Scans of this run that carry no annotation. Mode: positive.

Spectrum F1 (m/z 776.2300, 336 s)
m/z & INTENSITY \\
223.0643 & 14 \\
266.9995 & 11 \\
281.0524 & 29 \\
285.0099 & 4 \\
297.0830 & 14 \\
299.0624 & 9 \\
341.0187 & 27 \\
355.0709 & 79 \\
359.0287 & 6 \\
371.1021 & 84 \\
389.1125 & 6 \\
415.0370 & 7 \\
429.0892 & 46 \\
445.1206 & 48 \\
503.1089 & 31 \\
519.1387 & 11 \\
741.1938 & 31 \\
776.2305 & 100 \\

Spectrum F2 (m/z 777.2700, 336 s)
m/z & INTENSITY \\
223.0638 & 20 \\
266.9992 & 15 \\
281.0513 & 44 \\
282.0516 & 25 \\
297.0826 & 17 \\
298.0840 & 12 \\
299.0620 & 11 \\
341.0183 & 37 \\
342.0191 & 31 \\
355.0705 & 100 \\
356.0721 & 90 \\
371.1018 & 96 \\
372.1027 & 94 \\
429.0885 & 44 \\
430.0893 & 55 \\
445.1211 & 46 \\
446.1205 & 60 \\
503.1074 & 22 \\
504.1077 & 47 \\
519.1402 & 9 \\
520.1397 & 18 \\
742.1951 & 68 \\

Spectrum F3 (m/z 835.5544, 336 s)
m/z & INTENSITY \\
184.0712 & 5 \\
649.5178 & 34 \\
650.5208 & 100 \\
777.5641 & 14 \\
818.5187 & 6 \\

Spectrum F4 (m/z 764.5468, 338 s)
m/z & INTENSITY \\
184.0736 & 11 \\
575.5026 & 42 \\
621.4899 & 5 \\
622.4877 & 10 \\
623.4940 & 50 \\
747.5171 & 4 \\
764.5435 & 100 \\

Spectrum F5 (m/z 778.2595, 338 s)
m/z & INTENSITY \\
223.0659 & 21 \\
281.0506 & 42 \\
283.0511 & 23 \\
297.0824 & 20 \\
299.0714 & 21 \\
341.0189 & 34 \\
343.0167 & 27 \\
355.0708 & 90 \\
356.0704 & 59 \\
357.0668 & 95 \\
371.1008 & 97 \\
372.1017 & 50 \\
373.0991 & 100 \\
429.0908 & 41 \\
430.0897 & 27 \\
431.0893 & 58 \\
445.1211 & 42 \\
446.1252 & 28 \\
447.1197 & 64 \\
505.1070 & 54 \\
521.1395 & 21 \\
743.1942 & 84 \\

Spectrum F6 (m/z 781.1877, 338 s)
m/z & INTENSITY \\
184.0736 & 98 \\
746.1835 & 5 \\
781.1887 & 100 \\

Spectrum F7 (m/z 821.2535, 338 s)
m/z & INTENSITY \\
59.0630 & 8 \\
60.0640 & 2 \\
184.0743 & 25 \\
185.0793 & 1 \\
621.4879 & 9 \\
625.5104 & 1 \\
730.5319 & 2 \\
762.4957 & 2 \\
762.5261 & 5 \\
762.5592 & 2 \\
762.5884 & 1 \\
804.5543 & 5 \\
821.2529 & 100 \\

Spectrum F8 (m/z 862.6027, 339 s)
m/z & INTENSITY \\
184.0735 & 11 \\
804.5524 & 100 \\
862.6037 & 17 \\

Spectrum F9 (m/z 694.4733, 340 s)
m/z & INTENSITY \\
336.2285 & 19 \\
359.2596 & 40 \\
482.2673 & 3 \\
553.4568 & 12 \\
553.5215 & 2 \\
579.5378 & 15 \\
676.4759 & 2 \\
694.4802 & 100 \\

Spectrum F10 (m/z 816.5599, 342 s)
m/z & INTENSITY \\
184.0733 & 58 \\
185.0766 & 10 \\
599.5016 & 9 \\
600.5068 & 6 \\
756.5506 & 10 \\
757.5543 & 17 \\
758.5593 & 100 \\
778.5331 & 7 \\
780.5509 & 7 \\
802.5362 & 6 \\

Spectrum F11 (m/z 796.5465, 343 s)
m/z & INTENSITY \\
623.5026 & 100 \\
779.5295 & 14 \\
796.5547 & 31 \\

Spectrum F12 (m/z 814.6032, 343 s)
m/z & INTENSITY \\
184.0746 & 50 \\
673.5078 & 15 \\
755.4658 & 4 \\
756.5544 & 100 \\
780.5525 & 18 \\
781.5580 & 13 \\

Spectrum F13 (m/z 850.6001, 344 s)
m/z & INTENSITY \\
184.0745 & 16 \\
792.5523 & 100 \\

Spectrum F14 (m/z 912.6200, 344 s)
m/z & INTENSITY \\
184.0745 & 10 \\
854.5674 & 100 \\
912.6243 & 15 \\

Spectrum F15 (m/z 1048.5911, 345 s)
m/z & INTENSITY \\
184.0720 & 7 \\
853.5503 & 5 \\
854.5644 & 100 \\
854.6179 & 5 \\
1048.5930 & 11 \\

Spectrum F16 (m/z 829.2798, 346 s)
m/z & INTENSITY \\
184.0726 & 100 \\
551.4988 & 31 \\
552.4998 & 21 \\
620.4882 & 11 \\
625.5231 & 53 \\
643.4670 & 20 \\
644.4781 & 24 \\
669.4878 & 11 \\
767.4562 & 19 \\
769.4623 & 12 \\
769.4852 & 18 \\
792.5322 & 18 \\
792.5674 & 41 \\
793.5494 & 53 \\
803.5265 & 13 \\
804.5480 & 85 \\
805.5515 & 59 \\
808.5872 & 15 \\
810.5227 & 29 \\
810.5589 & 16 \\
826.5286 & 65 \\
827.5353 & 75 \\

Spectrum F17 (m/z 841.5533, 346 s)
m/z & INTENSITY \\
184.0732 & 21 \\
624.5060 & 6 \\
669.4855 & 11 \\
782.5551 & 8 \\
783.5612 & 29 \\
793.4679 & 9 \\
830.5612 & 100 \\
831.5646 & 9 \\
832.5762 & 16 \\
833.5737 & 10 \\
834.5818 & 8 \\

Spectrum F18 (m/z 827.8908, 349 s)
m/z & INTENSITY \\
184.0731 & 100 \\
627.5380 & 5 \\
768.4767 & 14 \\
769.5552 & 18 \\
781.5660 & 4 \\
806.5737 & 40 \\
807.5788 & 32 \\
807.6148 & 4 \\
809.5927 & 7 \\

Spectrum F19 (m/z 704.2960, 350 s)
m/z & INTENSITY \\
125.0003 & 5 \\
184.0735 & 100 \\
185.0763 & 5 \\

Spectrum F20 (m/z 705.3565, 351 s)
m/z & INTENSITY \\
125.0000 & 4 \\
184.0739 & 100 \\
185.0766 & 20 \\
186.0775 & 4 \\

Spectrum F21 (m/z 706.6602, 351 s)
m/z & INTENSITY \\
184.0738 & 100 \\
185.0767 & 37 \\
186.0782 & 29 \\
688.5682 & 4 \\

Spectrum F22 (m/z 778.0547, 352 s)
m/z & INTENSITY \\
86.1041 & 4 \\
124.9969 & 6 \\
184.0735 & 100 \\
185.0774 & 8 \\
636.5034 & 29 \\
647.4823 & 9 \\
726.5551 & 12 \\
756.5493 & 25 \\
756.5829 & 9 \\
757.5518 & 22 \\
764.6185 & 6 \\

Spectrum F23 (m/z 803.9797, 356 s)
m/z & INTENSITY \\
184.0731 & 52 \\
185.0774 & 4 \\
648.5055 & 12 \\
649.5075 & 4 \\
744.5498 & 4 \\
745.5511 & 100 \\
782.5637 & 43 \\
783.5721 & 42 \\

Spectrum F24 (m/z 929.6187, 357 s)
m/z & INTENSITY \\
651.5312 & 19 \\
652.5359 & 100 \\
912.5655 & 17 \\

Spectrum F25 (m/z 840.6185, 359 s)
m/z & INTENSITY \\
184.0738 & 23 \\
655.5419 & 7 \\
782.5656 & 100 \\

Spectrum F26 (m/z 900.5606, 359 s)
m/z & INTENSITY \\
184.0734 & 16 \\
706.5382 & 100 \\
900.5651 & 26 \\

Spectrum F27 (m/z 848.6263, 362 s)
m/z & INTENSITY \\
184.0732 & 12 \\
651.5353 & 7 \\
790.5681 & 100 \\
848.6226 & 18 \\

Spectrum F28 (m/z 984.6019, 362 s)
m/z & INTENSITY \\
184.0738 & 12 \\
341.3091 & 9 \\
627.5295 & 51 \\
790.5262 & 9 \\
790.5752 & 100 \\
984.5905 & 43 \\

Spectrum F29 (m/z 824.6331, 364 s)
m/z & INTENSITY \\
184.0739 & 100 \\
185.0773 & 22 \\
186.0763 & 9 \\
625.5139 & 13 \\
629.5320 & 16 \\
639.5257 & 11 \\
652.5302 & 9 \\
766.5756 & 37 \\
806.5673 & 55 \\
807.5738 & 91 \\
808.5713 & 46 \\

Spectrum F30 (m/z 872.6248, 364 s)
m/z & INTENSITY \\
184.0733 & 20 \\
732.5545 & 5 \\
812.5725 & 6 \\
814.5706 & 100 \\

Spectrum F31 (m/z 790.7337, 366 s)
m/z & INTENSITY \\
184.0736 & 74 \\
369.3518 & 37 \\
404.3882 & 13 \\
604.5369 & 6 \\
605.5377 & 31 \\
649.5170 & 100 \\
732.5575 & 11 \\

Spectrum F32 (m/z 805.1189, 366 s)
m/z & INTENSITY \\
125.0034 & 10 \\
184.0722 & 100 \\
623.4882 & 39 \\

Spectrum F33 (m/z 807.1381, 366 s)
m/z & INTENSITY \\
86.0982 & 5 \\
125.0006 & 11 \\
184.0737 & 100 \\
184.9629 & 4 \\
803.9814 & 8 \\

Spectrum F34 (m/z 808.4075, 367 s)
m/z & INTENSITY \\
125.0005 & 6 \\
184.0738 & 100 \\
185.0765 & 26 \\
186.0777 & 7 \\

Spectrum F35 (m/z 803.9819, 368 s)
m/z & INTENSITY \\
184.0730 & 99 \\
185.0744 & 7 \\
778.5562 & 5 \\
782.5636 & 86 \\
783.5701 & 100 \\
784.5743 & 12 \\

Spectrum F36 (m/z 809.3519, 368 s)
m/z & INTENSITY \\
125.0003 & 5 \\
184.0735 & 100 \\
185.0768 & 28 \\
186.0778 & 12 \\

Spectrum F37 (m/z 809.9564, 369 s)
m/z & INTENSITY \\
184.0736 & 100 \\
185.0766 & 40 \\
186.0779 & 26 \\
806.9821 & 6 \\

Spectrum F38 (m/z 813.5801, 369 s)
m/z & INTENSITY \\
341.3047 & 7 \\
342.3080 & 5 \\
627.5325 & 19 \\
628.5366 & 100 \\

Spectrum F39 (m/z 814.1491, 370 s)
m/z & INTENSITY \\
341.3038 & 7 \\
342.3078 & 6 \\
627.5316 & 17 \\
628.5360 & 100 \\
629.5388 & 6 \\
673.5159 & 5 \\

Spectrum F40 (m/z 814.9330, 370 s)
m/z & INTENSITY \\
184.0733 & 11 \\
341.3047 & 5 \\
342.3087 & 6 \\
627.5315 & 14 \\
628.5358 & 33 \\
629.5392 & 100 \\
673.5169 & 77 \\
806.5656 & 48 \\

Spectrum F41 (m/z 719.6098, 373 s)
m/z & INTENSITY \\
184.0732 & 100 \\
185.0761 & 29 \\
186.0778 & 12 \\

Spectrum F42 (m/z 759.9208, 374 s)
m/z & INTENSITY \\
86.0983 & 5 \\
125.0008 & 12 \\
184.0737 & 100 \\
184.8503 & 4 \\
184.9629 & 6 \\
185.0762 & 39 \\
757.1362 & 15 \\

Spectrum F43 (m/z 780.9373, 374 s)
m/z & INTENSITY \\
146.9819 & 7 \\
184.0730 & 81 \\
185.0765 & 17 \\
186.0762 & 6 \\
575.5013 & 18 \\
591.5283 & 22 \\
597.4811 & 73 \\
639.5381 & 4 \\
721.4700 & 92 \\
758.5636 & 43 \\
759.5681 & 100 \\
760.5703 & 96 \\
761.5710 & 35 \\

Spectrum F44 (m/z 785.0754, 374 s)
m/z & INTENSITY \\
125.0001 & 5 \\
184.0735 & 100 \\
185.0763 & 27 \\
186.0773 & 11 \\

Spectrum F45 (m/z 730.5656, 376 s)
m/z & INTENSITY \\
124.9998 & 1 \\
184.0720 & 27 \\
537.4918 & 2 \\
589.5098 & 14 \\
730.5738 & 100 \\

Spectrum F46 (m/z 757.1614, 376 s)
m/z & INTENSITY \\
184.0736 & 100 \\
185.0738 & 20 \\
185.0889 & 5 \\
186.0839 & 6 \\
575.4936 & 19 \\
732.5326 & 6 \\

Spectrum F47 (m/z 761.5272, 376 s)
m/z & INTENSITY \\
184.0741 & 100 \\
185.0771 & 39 \\
186.0780 & 25 \\

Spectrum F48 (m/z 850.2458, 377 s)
m/z & INTENSITY \\
223.0613 & 5 \\
266.9989 & 6 \\
281.0529 & 10 \\
297.0823 & 6 \\
341.0175 & 14 \\
355.0681 & 59 \\
359.0267 & 4 \\
371.1016 & 43 \\
415.0383 & 3 \\
429.0869 & 26 \\
445.1170 & 23 \\
503.1125 & 6 \\
519.1376 & 4 \\
651.5296 & 4 \\
815.2181 & 20 \\
850.2481 & 100 \\

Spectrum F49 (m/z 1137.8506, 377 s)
m/z & INTENSITY \\
184.0705 & 19 \\
629.5579 & 10 \\
726.5364 & 10 \\
758.5670 & 100 \\
758.5995 & 12 \\
759.5710 & 74 \\
764.5231 & 8 \\
782.5948 & 8 \\

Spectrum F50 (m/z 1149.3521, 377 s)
m/z & INTENSITY \\
184.0726 & 10 \\
732.5631 & 7 \\
758.5658 & 100 \\
759.5583 & 12 \\
780.5325 & 17 \\
781.5449 & 14 \\
782.5648 & 51 \\
1149.3467 & 5 \\

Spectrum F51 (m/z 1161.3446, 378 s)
m/z & INTENSITY \\
184.0612 & 10 \\
758.5549 & 39 \\
758.5872 & 28 \\
780.5412 & 29 \\
782.5686 & 100 \\
783.5615 & 12 \\
783.5901 & 21 \\
794.4917 & 43 \\
808.5624 & 29 \\

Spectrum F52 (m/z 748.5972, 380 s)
m/z & INTENSITY \\
184.0740 & 100 \\
185.0771 & 24 \\
186.0784 & 8 \\
361.2743 & 57 \\
386.2778 & 4 \\
387.2870 & 6 \\
388.2619 & 33 \\
484.2834 & 6 \\
607.5077 & 41 \\

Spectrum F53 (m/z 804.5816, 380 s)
m/z & INTENSITY \\
184.0737 & 26 \\
621.4813 & 3 \\
649.5159 & 3 \\
745.4788 & 2 \\
746.5687 & 20 \\
782.5714 & 12 \\
783.5702 & 7 \\
784.5840 & 12 \\
785.5803 & 2 \\
804.5827 & 100 \\

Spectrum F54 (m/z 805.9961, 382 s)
m/z & INTENSITY \\
184.0739 & 86 \\
185.0779 & 8 \\
623.5067 & 18 \\
650.5163 & 9 \\
746.5737 & 5 \\
747.4845 & 6 \\
747.5729 & 100 \\
784.5837 & 89 \\
785.5866 & 87 \\
786.5895 & 6 \\

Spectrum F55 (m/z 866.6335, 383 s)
m/z & INTENSITY \\
184.0739 & 13 \\
808.5831 & 100 \\
866.6360 & 15 \\

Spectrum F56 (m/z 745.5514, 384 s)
m/z & INTENSITY \\
170.0568 & 6 \\
313.2730 & 12 \\
314.2748 & 12 \\
315.2818 & 4 \\
575.4962 & 13 \\
576.5054 & 73 \\
599.4996 & 8 \\
600.5041 & 34 \\
601.5143 & 5 \\
602.5096 & 19 \\
603.5121 & 15 \\
604.5176 & 25 \\
745.5464 & 100 \\

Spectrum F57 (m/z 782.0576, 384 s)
m/z & INTENSITY \\
184.0725 & 100 \\
185.0762 & 7 \\
602.5617 & 8 \\
764.5936 & 4 \\
764.6270 & 6 \\

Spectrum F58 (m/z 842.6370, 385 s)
m/z & INTENSITY \\
184.0727 & 14 \\
784.5805 & 100 \\
842.6277 & 22 \\

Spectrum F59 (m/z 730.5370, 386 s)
m/z & INTENSITY \\
184.0727 & 11 \\
575.5048 & 81 \\
730.5468 & 100 \\

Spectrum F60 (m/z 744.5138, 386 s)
m/z & INTENSITY \\
314.2773 & 6 \\
315.2802 & 6 \\
575.4998 & 17 \\
600.5016 & 6 \\
601.5058 & 39 \\
602.5112 & 30 \\
603.5115 & 100 \\

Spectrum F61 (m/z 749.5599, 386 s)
m/z & INTENSITY \\
145.0972 & 6 \\
173.1324 & 5 \\
184.0726 & 14 \\
292.2952 & 7 \\
359.2571 & 73 \\
360.2605 & 98 \\
361.2733 & 44 \\
362.2770 & 40 \\
388.2599 & 30 \\
389.2627 & 24 \\
390.2762 & 49 \\
391.2794 & 56 \\
482.2688 & 7 \\
483.2668 & 11 \\
485.2910 & 7 \\
599.5004 & 21 \\
600.5054 & 14 \\
607.5042 & 9 \\
608.5112 & 100 \\
731.5075 & 13 \\
740.5157 & 19 \\
741.5211 & 12 \\

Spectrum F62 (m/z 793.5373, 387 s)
m/z & INTENSITY \\
125.0006 & 7 \\
184.0736 & 100 \\
185.0768 & 27 \\
652.5266 & 6 \\
791.0391 & 8 \\

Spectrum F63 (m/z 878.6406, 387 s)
m/z & INTENSITY \\
184.0726 & 16 \\
628.5314 & 12 \\
791.5530 & 8 \\
820.5815 & 100 \\
861.5947 & 4 \\
878.6342 & 22 \\

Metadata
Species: Mus musculus
This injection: method: positive ion mode; health: diabetic; material: Kidney; genotype: db/db diabetic
Study: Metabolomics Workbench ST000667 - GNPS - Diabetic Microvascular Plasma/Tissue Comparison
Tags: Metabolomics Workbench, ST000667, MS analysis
